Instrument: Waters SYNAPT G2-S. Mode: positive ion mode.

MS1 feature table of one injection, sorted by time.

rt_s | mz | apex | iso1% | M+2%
887 | 614.173 | 5.7e2 | - | -
889 | 762.228 | 1.0e3 | - | -
894 | 763.215 | 5.7e2 | - | -
897 | 388.395 | 9.7e2 | - | -
907 | 763.217 | 6.5e2 | - | -
914 | 537.171 | 1.2e3 | - | -
917 | 460.477 | 5.0e2 | - | -
919 | 194.154 | 6.6e2 | - | -
924 | 779.152 | 8.3e2 | - | -
926 | 401.216 | 5.8e2 | - | -
927 | 707.129 | 5.0e2 | - | -
931 | 530.527 | 5.4e2 | - | -
932 | 241.272 | 9.6e2 | - | -
932 | 423.195 | 5.7e2 | - | -
939 | 528.512 | 5.3e2 | 30 | -
940 | 538.163 | 1.1e3 | - | -
940 | 423.198 | 7.6e2 | 40 | -
940 | 503.106 | 7.0e2 | - | -
941 | 689.197 | 6.8e2 | - | -
946 | 539.162 | 5.5e2 | - | -
947 | 800.246 | 5.0e2 | - | -
947 | 837.241 | 4.9e2 | - | -
948 | 614.175 | 6.2e2 | - | -
948 | 306.306 | 4.9e2 | - | -
949 | 279.093 | 1.0e3 | - | -
950 | 230.248 | 8.3e2 | 27 | -
950 | 258.279 | 5.9e2 | - | -
951 | 763.214 | 6.6e2 | 37 | -
951 | 335.340 | 5.1e2 | - | -
959 | 707.129 | 5.9e2 | - | -
961 | 779.151 | 9.8e2 | - | -
961 | 415.032 | 5.7e2 | - | -
968 | 631.109 | 5.2e2 | - | -
970 | 522.595 | 4.9e2 | 31 | -
972 | 258.278 | 6.5e2 | - | -
972 | 689.197 | 5.5e2 | - | -
973 | 401.217 | 5.6e2 | - | -
973 | 689.204 | 5.0e2 | - | -
973 | 366.408 | 5.0e2 | - | -
974 | 779.148 | 1.3e3 | - | -
